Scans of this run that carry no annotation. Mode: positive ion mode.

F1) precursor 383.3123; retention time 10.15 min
m/z, norm. int.
85.0996, 106
115.0539, 136
118.0864, 106
177.1624, 106
183.1072, 111
245.1692, 136
249.9949, 85
253.1987, 162
273.2159, 128
312.1663, 111
323.1710, 115
365.3129, 132
381.2555, 98
383.3171, 999

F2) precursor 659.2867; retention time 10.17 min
m/z, norm. int.
265.2520, 30
337.2686, 32
339.2045, 31
369.2216, 27
438.2814, 25
578.5076, 31
643.5087, 37
655.4373, 36
656.3941, 36
656.4611, 99
656.9089, 26
657.4768, 216
657.5527, 69
659.2845, 999

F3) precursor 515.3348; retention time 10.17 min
m/z, norm. int.
134.1056, 38
135.0803, 41
137.1289, 43
159.1173, 47
175.0708, 47
197.0944, 38
201.1476, 41
234.0878, 93
319.2437, 41
462.2684, 132
513.1449, 43
513.3174, 374
513.3484, 277
515.3345, 999

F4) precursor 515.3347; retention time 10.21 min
m/z, norm. int.
159.1173, 29
175.0721, 27
191.1072, 31
207.1353, 27
234.0867, 131
235.0927, 34
246.1613, 31
257.1506, 22
262.1534, 46
459.2793, 30
496.3434, 32
513.3221, 326
513.3508, 270
515.3345, 999

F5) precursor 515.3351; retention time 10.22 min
m/z, norm. int.
126.0223, 38
175.0760, 28
215.1808, 20
234.0872, 193
235.0953, 51
299.1486, 19
326.1828, 17
480.1815, 17
495.3440, 26
495.4182, 24
512.3365, 17
513.3221, 282
513.3501, 268
515.3345, 999

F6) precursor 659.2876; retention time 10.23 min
m/z, norm. int.
163.1435, 49
292.2357, 54
321.2207, 47
364.2600, 59
379.2852, 54
549.1797, 42
639.4711, 53
655.4928, 61
656.4517, 73
656.4960, 101
657.3578, 92
657.3987, 92
657.4575, 420
659.2840, 999

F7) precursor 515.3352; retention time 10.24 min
m/z, norm. int.
155.8817, 14
191.1106, 17
234.0866, 48
235.0943, 22
279.2293, 26
391.3347, 16
480.2793, 18
495.3496, 14
512.3372, 34
512.3968, 15
513.2324, 17
513.3160, 236
513.3553, 290
515.3350, 999

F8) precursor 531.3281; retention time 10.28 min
m/z, norm. int.
215.1883, 89
251.0894, 999
253.1829, 108
307.2578, 89
364.7071, 83
421.3438, 102
487.3909, 86
511.4127, 118
512.3196, 83
513.3264, 83
529.2682, 86
529.3365, 493
529.3832, 396
531.3336, 770

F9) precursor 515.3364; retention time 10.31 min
m/z, norm. int.
119.0423, 13
149.1230, 13
189.1214, 16
208.0645, 15
234.0852, 48
235.0936, 44
453.3483, 14
457.2510, 14
463.2697, 20
480.2802, 20
497.3542, 21
513.2325, 14
513.3568, 252
515.3349, 999

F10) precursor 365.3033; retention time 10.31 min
m/z, norm. int.
143.0582, 90
149.0244, 98
157.0972, 47
191.9872, 68
225.1839, 94
229.1003, 68
265.2350, 94
277.1201, 98
294.8967, 111
353.1515, 85
363.2512, 90
365.2982, 999

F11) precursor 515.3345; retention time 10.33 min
m/z, norm. int.
145.0520, 11
163.0671, 13
234.0857, 64
235.0903, 21
361.2714, 10
425.8073, 12
437.1361, 11
459.2721, 15
494.4926, 15
497.3558, 16
512.3370, 22
513.2535, 20
513.3542, 184
515.3348, 999

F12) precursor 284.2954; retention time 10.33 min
m/z, norm. int.
116.0729, 67
157.1212, 49
163.1477, 60
165.1637, 54
214.2168, 49
216.1186, 39
228.1063, 45
239.1257, 47
284.2981, 999

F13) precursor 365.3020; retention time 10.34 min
m/z, norm. int.
113.0225, 80
124.0593, 98
131.1209, 116
147.0950, 72
184.0757, 109
273.2260, 116
304.2605, 101
311.2696, 90
324.1432, 130
329.1591, 98
359.1494, 83
363.1699, 130
363.2840, 166
365.2995, 999

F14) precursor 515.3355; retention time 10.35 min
m/z, norm. int.
138.0537, 12
143.0474, 12
149.0006, 11
234.0868, 42
235.0891, 21
259.9076, 10
261.1496, 10
387.1631, 11
496.4024, 11
499.3683, 11
512.3194, 16
512.5056, 15
513.3525, 188
515.3345, 999

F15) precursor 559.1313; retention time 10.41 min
m/z, norm. int.
148.0818, 31
177.1670, 31
213.1643, 38
227.0381, 31
259.1674, 29
285.0051, 52
301.0683, 38
372.0989, 39
373.0969, 59
517.3961, 30
556.3760, 37
557.3783, 234
557.4521, 81
559.1312, 999

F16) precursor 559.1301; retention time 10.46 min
m/z, norm. int.
95.0853, 176
131.0854, 74
177.1107, 75
224.0694, 109
225.0605, 72
331.2631, 84
357.0609, 96
373.0970, 132
519.3491, 111
556.3703, 184
556.4073, 196
557.3887, 449
557.4639, 153
559.1287, 999

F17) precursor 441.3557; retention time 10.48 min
m/z, norm. int.
114.1071, 45
165.1282, 45
191.1814, 103
203.1768, 93
221.1864, 51
249.1849, 53
289.2305, 59
393.0618, 44
425.3745, 57
438.4978, 142
439.3142, 120
439.3570, 249
439.5150, 135
441.3563, 999

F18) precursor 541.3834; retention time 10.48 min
m/z, norm. int.
189.1275, 46
223.0813, 56
234.0930, 76
318.2162, 53
319.2759, 49
331.2632, 60
413.3365, 49
521.3589, 89
534.8669, 52
538.2768, 53
538.3625, 116
538.4210, 100
539.3706, 418
541.3870, 999

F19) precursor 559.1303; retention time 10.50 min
m/z, norm. int.
110.1024, 68
265.2117, 68
277.2104, 85
461.3711, 68
519.3431, 164
520.3485, 68
525.3950, 76
539.3708, 72
543.3943, 153
555.4014, 70
556.3946, 391
556.4517, 93
557.3756, 776
559.1313, 999

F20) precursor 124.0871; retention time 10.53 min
m/z, norm. int.
107.0588, 34
124.0866, 999

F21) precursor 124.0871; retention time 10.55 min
m/z, norm. int.
123.0596, 86
123.0920, 88
123.1134, 46
124.0393, 305
124.0873, 999

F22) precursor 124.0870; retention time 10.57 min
m/z, norm. int.
123.0576, 78
123.0923, 297
124.0086, 40
124.0406, 447
124.0862, 999

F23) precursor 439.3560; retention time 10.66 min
m/z, norm. int.
135.1142, 218
141.1010, 163
189.1619, 205
191.1784, 999
203.1788, 519
204.1829, 189
205.1951, 211
214.1686, 112
249.1899, 199
261.1885, 128
317.2283, 131
429.2986, 118
437.3394, 115
439.3500, 807

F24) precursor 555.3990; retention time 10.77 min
m/z, norm. int.
167.1093, 40
207.2143, 58
223.8898, 40
244.1417, 47
245.8297, 51
344.1922, 45
407.3879, 52
408.4069, 44
429.3599, 45
459.8004, 54
487.7255, 48
552.3748, 50
553.3860, 411
555.4005, 999

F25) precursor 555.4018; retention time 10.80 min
m/z, norm. int.
149.0967, 34
201.1608, 33
213.0961, 34
260.1832, 43
285.0105, 33
291.1931, 56
307.2585, 32
319.2322, 33
371.1036, 37
436.7293, 46
521.4528, 43
540.5755, 37
553.3804, 218
555.4020, 999

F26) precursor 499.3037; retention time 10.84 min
m/z, norm. int.
169.1633, 65
233.2046, 57
234.1126, 77
244.1770, 53
320.2434, 55
353.2224, 59
416.2306, 55
439.3564, 71
442.3319, 55
496.3463, 61
497.3345, 142
497.3560, 136
497.4158, 124
499.3025, 999

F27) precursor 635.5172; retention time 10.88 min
m/z, norm. int.
117.0678, 170
143.1038, 175
163.1525, 226
167.1450, 193
199.1501, 295
231.2079, 198
507.3782, 198
542.4671, 170
632.3984, 599
632.4479, 465
632.5104, 184
633.3309, 207
633.4492, 999
633.5054, 235

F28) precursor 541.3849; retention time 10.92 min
m/z, norm. int.
234.0880, 93
235.1031, 108
236.1455, 111
257.1810, 93
302.2201, 93
318.2219, 117
320.2386, 105
331.2650, 93
382.2453, 102
538.3915, 150
539.2306, 93
539.3327, 397
539.3760, 394
541.3823, 999

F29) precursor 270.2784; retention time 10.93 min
m/z, norm. int.
84.0821, 83
112.1120, 98
143.0715, 83
169.0736, 95
186.8781, 95
201.0320, 74
210.1045, 59
230.1102, 50
230.1367, 89
251.1931, 47
270.2765, 999

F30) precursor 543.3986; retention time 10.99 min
m/z, norm. int.
218.1204, 52
234.0885, 99
238.0762, 51
249.1378, 45
403.2450, 51
441.3904, 66
507.3766, 76
540.3104, 94
540.3346, 128
540.3777, 61
540.4058, 115
540.5403, 54
541.3825, 999
543.3987, 720

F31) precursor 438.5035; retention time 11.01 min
m/z, norm. int.
107.0914, 67
135.1155, 57
177.1686, 55
203.1825, 69
214.2682, 61
233.1045, 57
235.1703, 57
295.2021, 53
373.9962, 55
402.2758, 99
412.3427, 51
418.2162, 61
425.2595, 53
438.5011, 999

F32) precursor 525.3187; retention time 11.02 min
m/z, norm. int.
133.0579, 72
185.0723, 65
199.1462, 80
317.1413, 65
327.2686, 106
489.2983, 68
505.4014, 106
522.3244, 72
522.6060, 193
523.3151, 147
523.3696, 70
523.4277, 89
523.6004, 140
525.3181, 999

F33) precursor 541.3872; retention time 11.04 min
m/z, norm. int.
135.0066, 89
191.1074, 74
223.1760, 100
234.0829, 79
280.2050, 81
303.2195, 70
319.7482, 74
373.1465, 87
485.2761, 83
521.3747, 68
538.4058, 196
539.3342, 495
539.3814, 161
541.3893, 999

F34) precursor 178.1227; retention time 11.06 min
m/z, norm. int.
91.0549, 149
133.0467, 158
159.9654, 113
178.1252, 999

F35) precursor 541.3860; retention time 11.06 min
m/z, norm. int.
107.0852, 94
135.1173, 55
209.1531, 51
235.0944, 64
243.1798, 75
264.2733, 61
277.1825, 75
339.1696, 51
421.4102, 62
538.3038, 53
538.8148, 72
539.3329, 272
539.3703, 163
541.3840, 999

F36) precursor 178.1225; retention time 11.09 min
m/z, norm. int.
119.0514, 68
178.1240, 999

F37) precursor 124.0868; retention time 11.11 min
m/z, norm. int.
84.0426, 54
124.0864, 999

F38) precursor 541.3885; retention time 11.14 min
m/z, norm. int.
163.0739, 122
175.0711, 66
184.0797, 64
191.1075, 70
209.1104, 66
219.1826, 70
234.0822, 110
262.1526, 84
308.2809, 70
492.5016, 70
538.2966, 100
539.3300, 303
539.4070, 225
541.3833, 999

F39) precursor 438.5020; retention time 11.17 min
m/z, norm. int.
95.0524, 31
149.1325, 30
181.1246, 32
191.1093, 22
195.0296, 30
214.2556, 22
227.1456, 23
279.1258, 30
296.2114, 23
320.2934, 38
369.2520, 23
409.7754, 30
436.2634, 28
438.5062, 999

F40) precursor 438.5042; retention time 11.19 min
m/z, norm. int.
112.1203, 23
133.0979, 20
147.0666, 24
149.1031, 31
153.0545, 26
159.1167, 24
203.1757, 25
222.9921, 23
271.3238, 27
297.2550, 21
309.2777, 24
324.1935, 21
436.3256, 23
438.5032, 999

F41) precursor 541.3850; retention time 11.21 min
m/z, norm. int.
85.1009, 54
152.0444, 49
163.0728, 78
205.0923, 78
263.1625, 77
427.8854, 59
470.7234, 65
502.2148, 57
505.3467, 55
538.2867, 78
538.3867, 105
539.3301, 78
539.3763, 119
541.3836, 999

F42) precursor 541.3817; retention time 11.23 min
m/z, norm. int.
147.9946, 41
163.0708, 37
177.1412, 48
243.1762, 46
320.8529, 54
355.2603, 39
483.3593, 49
485.2718, 43
525.4069, 48
538.2834, 49
538.3071, 47
539.3447, 104
539.3981, 157
541.3848, 999

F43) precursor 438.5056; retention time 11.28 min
m/z, norm. int.
86.0955, 24
155.0886, 32
157.0732, 36
166.1021, 36
196.1386, 27
198.0676, 27
255.2496, 24
317.3054, 27
340.2688, 22
355.6693, 43
360.3076, 20
387.2180, 20
392.0688, 22
438.5015, 999

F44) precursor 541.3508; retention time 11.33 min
m/z, norm. int.
165.0582, 33
186.0740, 35
219.1118, 26
224.0672, 34
234.0827, 51
485.2885, 82
499.4148, 34
527.3957, 42
538.3106, 102
538.3704, 29
538.4105, 27
539.3589, 65
539.3990, 71
541.3526, 999

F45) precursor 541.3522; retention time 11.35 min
m/z, norm. int.
175.0715, 33
234.0886, 27
235.0870, 62
247.1293, 26
329.2446, 24
485.2831, 25
486.2761, 35
525.2000, 23
538.3118, 91
538.5861, 29
539.2640, 34
539.3276, 61
539.3764, 42
541.3509, 999

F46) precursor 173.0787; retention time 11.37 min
m/z, norm. int.
126.0357, 90
128.0529, 141
148.0665, 113
154.9715, 137
156.8400, 52
173.0771, 999

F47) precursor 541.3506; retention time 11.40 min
m/z, norm. int.
155.1047, 9
234.0852, 108
235.0909, 18
329.2471, 10
485.2822, 12
525.3959, 8
538.3072, 16
538.3991, 18
538.5768, 9
539.0902, 11
539.2910, 26
539.3516, 17
539.3883, 16
541.3497, 999

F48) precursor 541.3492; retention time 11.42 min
m/z, norm. int.
175.0751, 19
176.0808, 12
233.0798, 27
234.0860, 140
235.0907, 31
305.2435, 11
399.7744, 9
538.3915, 9
538.5212, 12
538.5806, 9
539.2770, 13
539.3346, 11
539.4033, 12
541.3486, 999

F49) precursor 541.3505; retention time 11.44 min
m/z, norm. int.
111.1221, 11
148.0069, 15
175.0736, 27
187.1578, 9
233.0872, 9
234.0874, 247
235.0904, 73
245.2352, 9
282.2792, 11
329.2441, 14
485.2966, 12
538.3050, 20
539.2993, 14
541.3495, 999

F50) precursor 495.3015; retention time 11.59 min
m/z, norm. int.
101.0691, 46
125.0632, 27
125.1027, 34
177.0685, 31
230.1220, 29
243.2947, 26
270.3157, 27
281.1172, 27
334.2216, 30
336.1301, 27
387.3338, 32
452.2459, 29
492.3869, 49
495.2999, 999

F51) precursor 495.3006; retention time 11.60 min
m/z, norm. int.
167.1779, 15
184.0711, 31
226.9604, 14
244.0878, 17
265.8425, 13
275.9444, 13
324.1745, 13
343.2277, 15
404.3639, 13
439.3749, 17
454.8188, 17
493.3532, 18
493.3823, 32
495.2989, 999

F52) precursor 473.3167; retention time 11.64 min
m/z, norm. int.
162.8299, 125
163.1162, 112
166.0610, 125
171.0811, 188
230.0480, 116
305.1307, 269
361.1925, 999
362.1944, 184
413.2634, 143
415.3545, 121
416.8486, 125
417.2584, 305
470.3016, 152
471.3311, 623

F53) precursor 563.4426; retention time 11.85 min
m/z, norm. int.
101.0731, 810
102.0764, 147
153.1300, 147
227.1838, 122
258.1622, 189
463.3768, 135
525.4760, 131
543.4848, 147
545.4852, 247
560.3799, 253
560.5078, 256
561.1401, 141
561.3953, 301
561.4848, 999

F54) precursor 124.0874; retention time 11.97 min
m/z, norm. int.
123.0513, 34
123.0935, 284
123.9610, 61
124.0412, 139
124.0874, 999

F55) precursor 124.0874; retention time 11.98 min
m/z, norm. int.
83.0611, 29
124.0873, 999

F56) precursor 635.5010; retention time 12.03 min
m/z, norm. int.
145.0915, 88
147.0513, 94
293.1541, 97
338.1747, 107
478.2610, 113
506.4470, 119
523.4442, 223
542.4456, 135
593.4246, 94
632.4484, 151
632.4942, 192
633.1422, 122
633.4914, 430
635.4967, 999

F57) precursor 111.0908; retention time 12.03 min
m/z, norm. int.
77.9967, 51
78.9973, 118
87.0044, 216
87.9774, 43
88.0040, 324
89.0028, 119
97.0106, 999
98.0075, 373
99.0165, 51
100.0120, 250
101.0080, 95
106.0150, 544
107.0140, 167
109.0176, 194

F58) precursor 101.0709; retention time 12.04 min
m/z, norm. int.
101.0706, 999

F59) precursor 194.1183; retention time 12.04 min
m/z, norm. int.
121.0838, 58
124.0902, 69
135.0452, 161
150.0716, 69
155.1203, 69
194.1200, 999

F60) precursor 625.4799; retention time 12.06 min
m/z, norm. int.
215.0909, 35
259.2056, 40
307.2654, 54
318.2280, 52
320.8013, 43
329.2483, 36
346.2521, 41
349.1963, 41
532.4080, 51
538.6674, 38
607.4712, 35
622.0271, 38
623.4597, 250
625.4741, 999

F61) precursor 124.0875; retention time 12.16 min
m/z, norm. int.
109.0615, 16
124.0876, 999

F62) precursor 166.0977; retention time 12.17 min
m/z, norm. int.
124.0845, 328
125.0795, 55
126.1093, 100
133.0841, 80
137.0624, 100
138.1024, 86
150.0643, 66
150.1008, 55
166.0998, 999

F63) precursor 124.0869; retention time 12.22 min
m/z, norm. int.
107.0610, 18
124.0876, 999

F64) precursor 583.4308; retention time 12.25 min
m/z, norm. int.
83.0856, 26
125.0959, 31
135.1216, 26
195.1460, 28
264.2738, 29
327.2334, 27
361.2108, 31
409.2742, 47
527.3632, 43
581.3522, 35
581.4025, 167
581.4612, 59
581.5281, 34
583.4324, 999

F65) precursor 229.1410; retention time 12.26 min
m/z, norm. int.
116.0645, 61
149.0689, 82
189.1159, 122
208.9202, 75
229.1395, 999

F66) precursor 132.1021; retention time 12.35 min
m/z, norm. int.
86.0965, 851
132.1018, 999

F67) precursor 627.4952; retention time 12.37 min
m/z, norm. int.
249.1771, 15
275.1571, 17
301.2159, 17
318.2110, 20
329.2367, 16
346.2467, 48
348.2673, 19
607.4693, 29
609.4946, 65
610.4913, 19
611.4873, 23
624.4692, 52
625.4778, 510
627.4926, 999

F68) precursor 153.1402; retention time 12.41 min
m/z, norm. int.
114.0910, 104
153.1401, 999

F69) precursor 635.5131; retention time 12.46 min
m/z, norm. int.
111.1156, 189
134.1026, 189
173.0978, 209
239.1864, 196
330.2487, 418
351.1330, 196
507.4647, 270
515.4706, 223
525.4670, 506
525.8652, 236
604.8590, 223
632.4941, 742
633.1592, 749
633.4913, 999

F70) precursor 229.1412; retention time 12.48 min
m/z, norm. int.
143.0874, 78
146.0746, 107
150.0672, 49
186.1277, 111
202.1393, 99
229.1432, 999

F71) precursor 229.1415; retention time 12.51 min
m/z, norm. int.
83.0875, 134
149.0802, 86
162.0489, 125
172.0607, 77
182.9853, 125
184.0905, 108
200.9735, 73
211.1239, 215
229.1410, 999

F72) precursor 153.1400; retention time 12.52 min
m/z, norm. int.
134.0969, 53
153.1413, 999

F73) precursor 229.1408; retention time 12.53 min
m/z, norm. int.
148.0834, 230
157.9767, 143
164.9613, 91
176.0928, 117
182.8958, 109
184.8569, 96
229.1410, 999

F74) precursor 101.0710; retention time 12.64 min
m/z, norm. int.
100.0738, 164
100.1111, 41
101.0709, 999

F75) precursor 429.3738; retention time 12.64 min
m/z, norm. int.
162.0658, 80
163.1085, 138
165.0910, 427
177.0863, 153
205.1251, 105
215.1383, 78
219.1432, 108
226.9457, 108
260.1700, 85
272.1727, 80
276.2193, 85
427.2962, 80
427.3444, 161
429.3685, 999

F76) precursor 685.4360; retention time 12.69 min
m/z, norm. int.
279.1933, 72
358.2412, 61
644.2163, 70
649.4674, 59
650.4846, 54
651.5007, 56
679.4983, 56
682.4448, 77
682.5113, 75
682.5616, 118
683.3860, 69
683.4500, 109
683.5265, 485
685.4382, 999

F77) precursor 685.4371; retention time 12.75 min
m/z, norm. int.
101.0737, 71
117.0913, 147
175.1333, 94
344.8988, 69
351.2403, 72
665.4471, 85
681.5070, 123
682.5153, 87
682.7889, 134
683.1279, 268
683.4771, 174
683.5223, 268
683.5565, 283
685.4343, 999

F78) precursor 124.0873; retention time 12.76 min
m/z, norm. int.
83.0626, 10
124.0872, 999

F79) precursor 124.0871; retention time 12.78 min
m/z, norm. int.
83.0593, 17
124.0868, 999

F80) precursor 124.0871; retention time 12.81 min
m/z, norm. int.
123.0680, 16
123.0910, 117
123.9673, 14
124.0357, 63
124.0867, 999

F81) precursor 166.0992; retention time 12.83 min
m/z, norm. int.
82.0229, 92
93.0256, 53
122.0822, 81
124.0888, 230
125.0820, 83
150.0715, 46
166.0974, 999

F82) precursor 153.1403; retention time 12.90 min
m/z, norm. int.
108.0474, 97
109.0694, 85
125.1117, 89
153.1389, 999

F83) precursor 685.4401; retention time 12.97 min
m/z, norm. int.
117.0896, 174
223.1353, 144
263.1593, 264
285.1822, 105
582.9060, 117
595.3832, 120
649.4935, 165
681.5038, 105
682.5162, 414
682.5569, 231
683.1317, 126
683.4468, 111
683.5420, 507
685.4365, 999

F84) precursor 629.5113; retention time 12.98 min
m/z, norm. int.
101.0989, 19
137.1064, 23
137.1370, 17
212.1322, 16
267.1783, 15
307.2632, 17
320.2204, 18
366.2444, 16
609.4996, 20
611.5072, 74
625.4843, 19
626.4813, 63
627.4995, 410
629.5106, 999

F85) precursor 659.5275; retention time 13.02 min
m/z, norm. int.
118.0925, 62
217.0823, 65
322.2259, 62
376.3210, 67
466.3760, 65
490.6000, 65
603.9315, 54
655.5151, 100
656.4829, 109
656.5355, 127
656.6050, 56
657.4448, 130
657.5455, 992
659.5330, 999

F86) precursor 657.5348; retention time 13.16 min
m/z, norm. int.
89.0630, 84
157.0993, 163
189.1231, 81
217.1180, 106
316.2133, 113
322.2218, 79
352.9015, 79
472.0328, 84
610.4147, 101
617.5543, 81
637.5098, 101
654.4252, 91
654.4929, 165
655.5223, 999

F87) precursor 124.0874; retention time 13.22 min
m/z, norm. int.
123.0511, 18
123.0895, 148
123.9657, 20
124.0400, 112
124.0879, 999

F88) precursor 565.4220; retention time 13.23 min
m/z, norm. int.
173.0913, 165
174.1010, 64
258.1625, 170
264.2703, 277
265.2707, 99
282.2838, 121
309.3304, 84
310.3056, 168
330.2505, 152
515.5096, 58
544.5093, 75
545.5235, 87
562.4994, 78
565.4223, 999

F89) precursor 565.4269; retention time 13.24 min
m/z, norm. int.
173.0928, 85
258.1617, 183
259.1626, 40
264.2687, 101
282.2840, 188
283.2805, 41
309.3299, 92
310.3122, 117
327.3388, 48
330.2533, 146
544.5070, 119
545.4943, 69
563.4160, 54
565.4235, 999

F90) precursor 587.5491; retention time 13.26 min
m/z, norm. int.
83.0893, 21
175.1459, 24
265.2137, 23
267.1810, 21
275.1756, 25
307.7060, 22
416.2756, 22
438.2897, 23
571.5091, 28
573.5187, 32
584.4642, 37
584.5031, 64
585.4866, 159
587.5483, 999

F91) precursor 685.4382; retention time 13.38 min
m/z, norm. int.
101.0737, 50
247.1311, 41
299.0758, 51
336.2144, 48
533.1309, 39
537.3498, 41
628.7551, 74
664.6308, 39
665.4604, 39
682.4354, 50
682.5070, 74
682.5875, 49
683.5234, 999
685.4334, 735

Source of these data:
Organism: Mus musculus
Instrument: maXis
Run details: genotype: Iga knockout; method: reverse phase C18, ESI positive, maXis Impact HD; antibiotics: ampicillin, vancomycin, neomycin, metronidazole; health: NASH, obesity, HCC, no IgA, ABX; extract: ethanol-water (9:1); time: 11 months; material: feces; treatment: high-fat diet; strain: C57Bl/6
Project: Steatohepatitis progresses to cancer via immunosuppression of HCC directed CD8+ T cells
